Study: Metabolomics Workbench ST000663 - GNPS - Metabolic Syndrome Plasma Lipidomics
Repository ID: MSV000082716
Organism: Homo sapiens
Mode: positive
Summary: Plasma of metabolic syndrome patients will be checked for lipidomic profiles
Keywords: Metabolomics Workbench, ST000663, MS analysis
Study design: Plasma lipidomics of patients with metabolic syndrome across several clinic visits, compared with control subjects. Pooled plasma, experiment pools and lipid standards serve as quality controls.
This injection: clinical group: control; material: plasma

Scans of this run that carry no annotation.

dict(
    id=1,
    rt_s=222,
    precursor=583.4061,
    Mz=np.array([131.0862,219.1779,305.2676,389.2395,405.2186,405.2390,463.2937,479.2569]),
    height=np.array([9.3,4.5,14.2,4.0,12.3,6.1,21.9,100.0])
)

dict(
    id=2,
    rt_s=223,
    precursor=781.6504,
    Mz=np.array([365.3192,381.2983,423.3441,781.6479]),
    height=np.array([11.0,5.3,100.0,11.5])
)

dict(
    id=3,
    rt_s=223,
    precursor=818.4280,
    Mz=np.array([59.0638,323.2276,341.2403,397.2592,415.2664,415.2815,457.2803,459.2940,460.2595,478.2751,576.4208,576.9178,577.4182,664.5146,664.5930,681.5251,755.5634,756.0726,756.5770,756.6001,787.0862,818.4276]),
    height=np.array([4.4,12.6,2.6,6.1,4.9,3.6,2.4,7.0,41.0,6.5,8.9,20.3,8.9,4.8,2.9,3.6,6.4,12.3,5.2,2.6,3.9,100.0])
)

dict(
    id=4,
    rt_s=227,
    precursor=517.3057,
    Mz=np.array([323.2257,337.2453,341.2372,397.2582,457.2855,475.2900,517.3041]),
    height=np.array([65.5,5.9,26.4,9.8,100.0,8.4,4.1])
)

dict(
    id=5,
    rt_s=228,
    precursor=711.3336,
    Mz=np.array([59.0596,59.0683,649.2371,711.3426]),
    height=np.array([8.6,4.7,10.9,100.0])
)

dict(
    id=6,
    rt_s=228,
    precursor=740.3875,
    Mz=np.array([88.1139,381.2957,382.3066,414.2694,530.0615,699.2599,740.3906]),
    height=np.array([31.2,100.0,4.9,6.1,6.9,11.9,86.3])
)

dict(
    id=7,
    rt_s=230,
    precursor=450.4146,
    Mz=np.array([59.0624,60.0663,71.0872,89.0629,133.0870,149.0291,151.0971,267.0038,267.0337,281.0590,329.2931,341.0594,341.0790,347.3138,391.2824,415.3552,433.1560,433.2059,433.2649,433.3842,450.4134]),
    height=np.array([67.5,11.1,4.4,11.7,5.0,7.4,19.1,4.2,9.4,5.8,6.2,23.3,4.8,100.0,10.2,17.3,5.4,6.0,9.0,49.0,44.2])
)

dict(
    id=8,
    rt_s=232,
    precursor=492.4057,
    Mz=np.array([102.1288,306.1257,307.1088,363.1729,419.2329,475.2970,492.4025]),
    height=np.array([100.0,4.7,9.4,14.7,14.4,33.2,27.8])
)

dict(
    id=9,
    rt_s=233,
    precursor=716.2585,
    Mz=np.array([587.0977,643.1656,699.2260,716.2507]),
    height=np.array([6.7,29.3,100.0,19.0])
)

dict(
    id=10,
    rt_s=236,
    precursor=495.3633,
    Mz=np.array([59.0621,102.1296,301.1386,323.3515,341.3582,374.9388,413.2643,478.2203,495.3630]),
    height=np.array([4.4,4.5,4.3,10.7,4.6,14.4,100.0,6.0,91.8])
)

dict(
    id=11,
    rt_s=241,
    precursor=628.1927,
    Mz=np.array([207.0323,223.0636,266.9991,281.0516,285.0070,297.0823,341.0169,355.0703,371.1013,429.0866,445.1185,593.1528,628.1930]),
    height=np.array([5.9,23.1,16.8,19.2,9.0,9.2,20.8,95.9,100.0,15.6,31.3,7.5,56.7])
)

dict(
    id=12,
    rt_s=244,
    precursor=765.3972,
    Mz=np.array([378.1823,486.1371,542.2040,748.3735,765.3962]),
    height=np.array([5.7,7.3,27.2,100.0,21.3])
)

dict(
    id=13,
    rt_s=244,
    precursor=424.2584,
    Mz=np.array([78.9704,108.9787,136.9718,164.9591,164.9680,182.9796,239.1396,295.1016,407.2289]),
    height=np.array([4.9,18.1,100.0,7.0,36.7,64.1,5.6,17.3,58.2])
)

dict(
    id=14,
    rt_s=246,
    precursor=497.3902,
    Mz=np.array([59.0600,88.1209,89.0628,133.0892,184.0741,283.1754,316.8976,332.9207,377.0112,377.0784,377.2401,461.3843,480.4021,497.3843]),
    height=np.array([61.5,16.1,32.4,30.8,77.6,16.0,30.5,31.3,100.0,11.1,33.3,49.1,50.2,93.5])
)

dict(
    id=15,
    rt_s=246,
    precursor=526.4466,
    Mz=np.array([88.1139,89.0603,133.0856,136.0648,283.9781,327.2038,413.2635,413.2865,491.0678,509.2474,509.3334]),
    height=np.array([85.7,29.0,38.3,36.6,10.8,100.0,13.1,13.1,9.5,9.7,19.3])
)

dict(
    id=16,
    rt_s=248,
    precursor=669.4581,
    Mz=np.array([119.0877,120.0907,219.1725,237.1641,238.1648,279.0922,279.1151,413.1965,414.2034,415.2177,416.2148,596.3674,651.4982,652.3715,669.4656]),
    height=np.array([12.2,4.8,100.0,14.1,15.1,15.9,6.1,9.2,4.5,7.0,12.3,19.5,6.6,23.2,43.7])
)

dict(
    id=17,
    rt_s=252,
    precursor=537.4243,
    Mz=np.array([59.0636,149.0406,152.0746,222.9830,281.0514,282.0538,299.0611,337.2043,372.9454,416.0352,417.1540,417.2786,418.4146,429.3701,433.2688,435.1709,435.2944,477.3245,495.3347,504.0957,520.1393,537.4290]),
    height=np.array([41.7,6.7,3.9,2.8,9.5,21.6,4.3,16.1,16.1,6.1,6.4,3.8,5.1,10.4,3.9,12.4,3.9,41.1,6.3,7.0,5.0,100.0])
)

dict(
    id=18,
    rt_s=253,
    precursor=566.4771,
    Mz=np.array([88.1130,147.1160,243.2088,369.3509,415.2787,548.3723,566.4749]),
    height=np.array([13.2,4.5,5.0,100.0,4.1,7.3,52.6])
)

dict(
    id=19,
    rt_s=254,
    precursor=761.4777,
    Mz=np.array([179.1057,184.0720,219.1738,281.0528,283.0485,356.0741,430.3712,619.3815,641.3314,654.3657,655.3679,655.3900,657.1923,673.4037,674.3947,699.3685,701.3972,701.4508,701.5219,717.1660,719.2936,744.4529]),
    height=np.array([9.7,11.7,100.0,7.6,6.1,10.7,5.7,17.0,6.9,16.3,7.0,19.2,11.7,20.1,9.4,9.6,31.3,7.2,7.2,7.3,9.8,32.9])
)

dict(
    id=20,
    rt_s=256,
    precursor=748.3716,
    Mz=np.array([163.1134,219.1729,219.1968,220.1761,221.1794,238.0234,294.0855,322.1212,323.1837,336.0970,340.1308,341.0947,353.1931,378.1828,448.2197,448.2390,478.2186,486.1370,542.2012,731.4676,731.4847,748.3694]),
    height=np.array([0.8,9.9,0.8,11.6,3.9,1.5,4.0,1.1,1.9,0.9,2.0,3.1,1.0,4.2,0.9,0.7,1.5,4.5,12.8,1.0,1.7,100.0])
)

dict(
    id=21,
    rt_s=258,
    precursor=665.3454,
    Mz=np.array([81.0378,119.0860,133.0652,173.1553,207.1179,235.1485,237.1628,251.1421,279.1224,307.1224,369.2156,411.1700,411.1899,413.2018,429.1927,441.1962,443.1416,529.2120,531.2672,545.2457,605.4400,665.3451]),
    height=np.array([2.7,30.1,20.2,7.5,3.2,8.2,51.9,5.6,10.5,6.7,3.4,7.1,14.1,2.8,6.0,13.2,4.8,3.9,6.8,10.3,3.3,100.0])
)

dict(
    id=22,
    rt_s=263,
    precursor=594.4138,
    Mz=np.array([119.0861,443.3076,457.0209,457.3039,487.0521,559.4932,577.3853,594.4121]),
    height=np.array([41.6,4.1,4.2,8.8,6.1,5.8,100.0,49.9])
)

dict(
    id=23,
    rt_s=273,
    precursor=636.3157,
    Mz=np.array([223.0483,277.0984,279.1158,507.1699,563.2250,619.2947,636.3218]),
    height=np.array([4.3,4.5,5.5,26.7,20.3,100.0,13.5])
)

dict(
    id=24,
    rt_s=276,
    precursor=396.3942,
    Mz=np.array([59.0627,71.0879,101.0611,113.1339,119.0720,149.0235,249.0757,261.1508,379.2098,379.3059,396.3923]),
    height=np.array([18.1,5.9,11.0,7.6,4.6,100.0,9.4,14.9,58.3,4.0,11.4])
)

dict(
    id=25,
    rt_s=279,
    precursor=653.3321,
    Mz=np.array([241.0658,245.0937,323.1763,391.1147,401.2131,417.1619,426.9539,447.1641,466.4680,499.2687,509.2453,532.9313,539.1921,653.3409]),
    height=np.array([3.9,2.6,3.0,3.3,7.3,6.9,7.0,45.8,3.6,3.8,3.8,1.9,2.0,100.0])
)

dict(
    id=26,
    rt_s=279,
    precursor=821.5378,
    Mz=np.array([219.1706,350.1676,384.1472,385.1638,430.2410,435.3880,568.3471,602.3137,603.3282,638.4788,646.3226,701.4171,723.1860,761.4137,761.4702,786.4799,786.5087,818.8889]),
    height=np.array([22.5,57.8,5.4,15.7,7.7,13.5,36.7,26.4,57.4,14.0,9.4,7.3,5.0,7.6,10.2,12.5,100.0,7.9])
)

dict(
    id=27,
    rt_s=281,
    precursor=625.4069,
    Mz=np.array([119.0877,195.0764,513.2080,523.2964,565.2570,565.3026,565.3247,569.1853,608.3179]),
    height=np.array([100.0,6.1,19.8,39.9,41.5,51.9,34.6,20.8,75.3])
)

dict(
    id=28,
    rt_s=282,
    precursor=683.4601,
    Mz=np.array([327.2900,500.4431,510.1922,511.1755,511.2039,566.2609,567.2584,621.3045,621.3925,622.3098,623.2162,623.3131,623.4312,624.3990,624.4344,643.2996,666.2713,666.3079,666.3458,666.3849,683.4587]),
    height=np.array([5.0,27.0,15.8,6.2,9.7,12.5,16.1,7.6,10.3,25.5,5.2,100.0,5.2,5.2,44.2,5.3,7.5,5.3,14.3,7.5,21.5])
)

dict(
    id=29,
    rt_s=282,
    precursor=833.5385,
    Mz=np.array([163.1114,184.0713,195.1216,217.1626,219.1733,335.1769,355.1003,417.1604,486.2095,498.2136,592.2634,643.2996,648.3213,704.3894,760.4517,770.5103,771.2759,773.3135,773.4803,815.5666,816.5007,833.5394]),
    height=np.array([4.3,2.8,3.1,1.9,10.1,1.8,2.9,42.2,3.4,4.5,17.1,3.0,5.4,13.6,7.0,15.6,2.2,1.8,2.7,2.2,2.8,100.0])
)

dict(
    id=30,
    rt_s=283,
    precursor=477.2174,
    Mz=np.array([175.0371,193.0412,213.1637,215.1438,223.0503,228.9986,243.1726,271.2064,279.1128,305.0410,335.1776,361.0990,417.1583]),
    height=np.array([4.1,5.9,6.0,16.3,20.5,4.7,10.2,20.7,35.8,17.5,55.0,49.1,100.0])
)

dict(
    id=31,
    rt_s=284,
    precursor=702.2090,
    Mz=np.array([184.0748,185.0779,207.0285,223.0612,266.9997,281.0527,297.0881,341.0239,355.0686,355.0892,359.0342,371.0841,371.0995,373.0758,429.0983,445.1152,643.2911,644.2985,702.2094]),
    height=np.array([22.3,16.8,11.8,12.3,10.1,25.9,21.3,19.0,83.3,3.9,15.6,9.9,62.5,7.9,34.1,62.9,41.7,33.9,100.0])
)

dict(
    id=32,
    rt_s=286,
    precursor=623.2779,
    Mz=np.array([216.1462,223.0514,224.0544,271.2039,272.2087,273.2144,279.1131,280.1179,281.1215,335.1784,336.1821,337.1830,434.1545,435.1588,453.1230,454.1270,455.1269,509.1896,510.1870,511.1882,566.2501,567.2524]),
    height=np.array([4.7,19.4,12.6,7.5,8.9,5.1,10.8,13.1,7.8,7.7,13.3,9.4,6.7,5.2,7.1,18.3,21.1,11.3,62.1,100.0,27.3,77.7])
)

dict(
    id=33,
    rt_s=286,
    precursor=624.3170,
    Mz=np.array([223.0519,224.0570,271.2044,272.2051,273.2090,279.1182,280.1168,281.1219,282.1204,336.1748,337.1879,338.1862,400.0600,454.1331,455.1263,456.1228,510.1942,511.1909,512.1931,567.2508,568.2543,624.3151]),
    height=np.array([1.9,2.7,1.8,2.0,1.5,1.8,3.6,2.0,2.1,2.9,2.8,3.1,1.9,2.5,6.4,4.9,5.0,13.1,18.6,7.1,10.7,100.0])
)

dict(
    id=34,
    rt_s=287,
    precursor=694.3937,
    Mz=np.array([74.0984,184.0700,433.1603,509.1700,579.5118,579.5402,621.3017,694.3976]),
    height=np.array([11.5,8.0,2.5,6.9,1.9,5.1,24.1,100.0])
)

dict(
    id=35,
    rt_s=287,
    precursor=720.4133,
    Mz=np.array([100.1124,184.0730,185.0777,621.3031,660.2684,720.4150]),
    height=np.array([12.4,25.0,1.9,4.8,9.5,100.0])
)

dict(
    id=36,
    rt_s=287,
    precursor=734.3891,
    Mz=np.array([114.0901,433.1613,509.1813,565.2664,621.3055,622.3027,692.2427,731.8746,734.3795,734.3998]),
    height=np.array([7.9,17.2,4.2,8.8,100.0,6.9,9.7,7.5,24.6,29.1])
)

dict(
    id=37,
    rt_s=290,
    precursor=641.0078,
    Mz=np.array([455.1291,510.1865,511.1910,566.2509,567.2538,623.3170,624.3209]),
    height=np.array([5.0,11.6,20.8,4.4,17.0,100.0,6.2])
)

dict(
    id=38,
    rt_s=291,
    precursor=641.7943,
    Mz=np.array([511.1910,512.1937,567.2524,568.2565,624.3185]),
    height=np.array([10.0,14.5,4.9,13.0,100.0])
)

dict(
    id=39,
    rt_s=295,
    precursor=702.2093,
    Mz=np.array([73.0483,184.0712,223.0650,223.0787,266.9995,281.0508,297.0818,299.0601,341.0175,355.0707,359.0214,371.1001,429.0872,445.1184,463.1334,503.1111,519.1564,644.3008,651.1542,667.1747,683.5965,702.2104]),
    height=np.array([4.2,10.2,11.6,4.3,16.0,18.1,10.3,4.5,27.3,77.8,3.8,64.5,45.1,50.7,6.4,3.3,5.6,3.2,4.6,18.1,3.9,100.0])
)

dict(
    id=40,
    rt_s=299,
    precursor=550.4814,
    Mz=np.array([88.1135,149.0453,204.9821,221.0839,222.9989,295.1034,317.1076,378.1321,429.9424,470.3946,487.4554,489.2389,489.2612,490.2542,508.2577,509.3170,515.4587,533.3030,550.4815]),
    height=np.array([69.0,4.2,6.8,3.9,3.2,3.7,4.6,5.1,4.5,2.8,2.9,3.8,2.9,42.4,17.7,2.9,14.8,6.0,100.0])
)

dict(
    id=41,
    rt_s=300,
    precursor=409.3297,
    Mz=np.array([149.0237,149.0485,150.0269,167.0367,168.0379,177.0904,233.1538,261.1563,280.1651,392.2667,392.2918,409.3339]),
    height=np.array([100.0,6.1,70.1,14.2,9.7,6.1,5.1,4.0,14.5,5.0,58.3,18.3])
)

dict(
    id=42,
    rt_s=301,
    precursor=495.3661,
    Mz=np.array([125.0601,153.0543,157.0459,413.2704,419.3525,495.3685]),
    height=np.array([12.7,25.7,4.0,8.0,100.0,60.3])
)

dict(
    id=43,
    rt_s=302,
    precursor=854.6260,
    Mz=np.array([184.0732,447.3790,462.3861,462.4010,463.4124,464.3517,464.4171,521.1602,751.5152,792.4402,794.4797,796.5377,796.5655,818.5797,851.7289,854.6223]),
    height=np.array([12.2,0.6,1.3,0.8,0.8,1.5,0.6,0.6,0.7,2.0,1.5,2.3,0.5,0.5,1.0,100.0])
)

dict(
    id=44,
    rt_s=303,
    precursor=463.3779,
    Mz=np.array([139.0748,151.0727,165.0984,167.0669,170.1046,177.0914,179.0840,197.0784,342.0149,399.3621,403.3483,403.3594,417.3586,427.3502,428.3577,430.0974,445.3727,446.1355,446.3696]),
    height=np.array([6.4,10.6,4.2,9.8,4.2,14.9,13.0,4.6,8.0,6.5,4.3,22.8,11.1,7.8,9.0,9.0,100.0,21.7,17.1])
)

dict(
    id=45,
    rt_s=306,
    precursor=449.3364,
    Mz=np.array([59.0624,431.3987,449.3369]),
    height=np.array([95.1,9.7,100.0])
)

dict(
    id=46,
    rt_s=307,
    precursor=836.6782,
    Mz=np.array([165.0906,179.1038,184.0719,205.1197,428.3878,429.3719,446.3984,493.4750,494.4868,714.5108,776.4824,776.5368,778.5216,818.5980,836.6739]),
    height=np.array([87.3,4.7,6.5,4.0,11.0,100.0,31.6,4.8,11.7,8.7,36.6,5.7,12.5,16.7,67.8])
)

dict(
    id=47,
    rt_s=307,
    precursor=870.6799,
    Mz=np.array([149.0214,167.0335,184.0771,279.1547,391.2831,480.4058,676.5397,681.5399,682.5769,697.5106,698.5323,810.4769,852.6119]),
    height=np.array([13.1,4.9,6.0,5.2,100.0,4.3,16.7,5.2,4.5,4.9,5.9,7.9,6.2])
)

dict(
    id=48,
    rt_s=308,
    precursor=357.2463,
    Mz=np.array([118.9196,162.9457,162.9549,180.9538,236.2401,240.0368,348.2437]),
    height=np.array([5.1,55.6,23.8,64.0,21.5,7.2,100.0])
)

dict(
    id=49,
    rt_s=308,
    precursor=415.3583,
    Mz=np.array([151.0753,163.1178,177.0876,187.1391,191.1072,205.1176,274.9673,302.1379,303.0844,341.3014,355.7192,415.3602]),
    height=np.array([55.8,18.6,35.2,9.9,5.0,5.2,12.1,18.9,12.7,20.1,27.4,100.0])
)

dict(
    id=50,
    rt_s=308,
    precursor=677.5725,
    Mz=np.array([184.0735,185.0762,186.0779]),
    height=np.array([100.0,34.4,14.7])
)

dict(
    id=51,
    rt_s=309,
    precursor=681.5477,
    Mz=np.array([331.1292,377.0903,387.1934,433.1536,468.4773,492.4669,498.4893,561.3374,583.2721,621.2980,621.3268,622.4783,639.3231,681.5515]),
    height=np.array([2.2,3.6,2.4,4.4,1.8,1.6,16.4,1.9,2.9,1.5,1.7,37.1,10.8,100.0])
)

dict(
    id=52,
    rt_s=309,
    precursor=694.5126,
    Mz=np.array([86.0959,184.0723,203.0490,236.2355,237.2264,280.2705,448.7847,474.4620,474.4881,492.4771,498.4836,579.5319,579.5629,654.4146,664.9819,694.5176]),
    height=np.array([0.9,1.7,0.7,1.7,0.8,2.0,6.2,5.7,4.4,8.6,1.5,8.4,0.8,1.7,11.2,100.0])
)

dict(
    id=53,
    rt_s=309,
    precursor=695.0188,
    Mz=np.array([86.0986,236.2415,264.2592,280.2642,448.7854,474.4670,475.4698,492.4749,493.4521,493.4839,579.5251,579.5474,624.4200,628.3997,654.4122,654.4348,655.4164,664.9902,665.4830,692.3375,692.8148,695.0203]),
    height=np.array([0.8,1.2,1.3,3.3,2.1,10.2,6.3,12.5,1.8,4.1,1.8,1.4,1.9,1.5,3.5,0.8,1.0,4.1,7.5,0.8,1.1,100.0])
)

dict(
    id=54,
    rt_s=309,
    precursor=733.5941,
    Mz=np.array([184.0728,675.5411,733.5949]),
    height=np.array([30.3,100.0,38.7])
)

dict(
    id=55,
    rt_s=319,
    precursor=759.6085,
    Mz=np.array([184.0737,701.5592,759.6111]),
    height=np.array([27.0,100.0,18.0])
)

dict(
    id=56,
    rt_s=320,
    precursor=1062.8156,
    Mz=np.array([184.0731,540.4769,664.4850,701.5576,723.5390,1062.8157]),
    height=np.array([9.0,4.1,6.8,66.4,45.6,100.0])
)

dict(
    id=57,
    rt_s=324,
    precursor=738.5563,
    Mz=np.array([86.0988,118.0885,159.0320,184.0759,185.0692,239.2468,263.2395,281.2476,295.2253,331.2454,348.2889,421.2740,500.4986,621.3256,621.3608,636.5092,703.4642,703.4979,721.4977,721.5339,738.5493]),
    height=np.array([1.4,2.7,4.0,17.3,5.2,2.4,8.0,3.2,2.0,4.9,1.4,3.1,1.7,1.9,3.8,1.9,4.1,10.2,5.1,23.9,100.0])
)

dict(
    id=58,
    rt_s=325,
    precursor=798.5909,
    Mz=np.array([149.0228,167.0329,184.0738,279.1594,391.2847,615.4871,739.4777]),
    height=np.array([24.9,6.7,85.3,9.6,100.0,4.8,8.1])
)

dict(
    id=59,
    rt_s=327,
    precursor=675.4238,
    Mz=np.array([184.0750,675.4226]),
    height=np.array([10.7,100.0])
)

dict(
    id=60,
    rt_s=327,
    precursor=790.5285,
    Mz=np.array([184.0725,327.0721,337.2745,339.2887,431.3498,445.2214,503.2909,504.2920,689.5422,728.5134,731.4506,737.5060,737.5457,746.5156,755.5403,759.5147,773.5342,778.5641,780.5535,781.5444,782.5833,790.5304]),
    height=np.array([17.0,2.3,5.5,4.9,4.5,5.3,3.9,6.1,2.1,11.1,3.1,6.6,2.3,5.9,4.7,2.6,2.5,1.6,15.9,10.2,3.3,100.0])
)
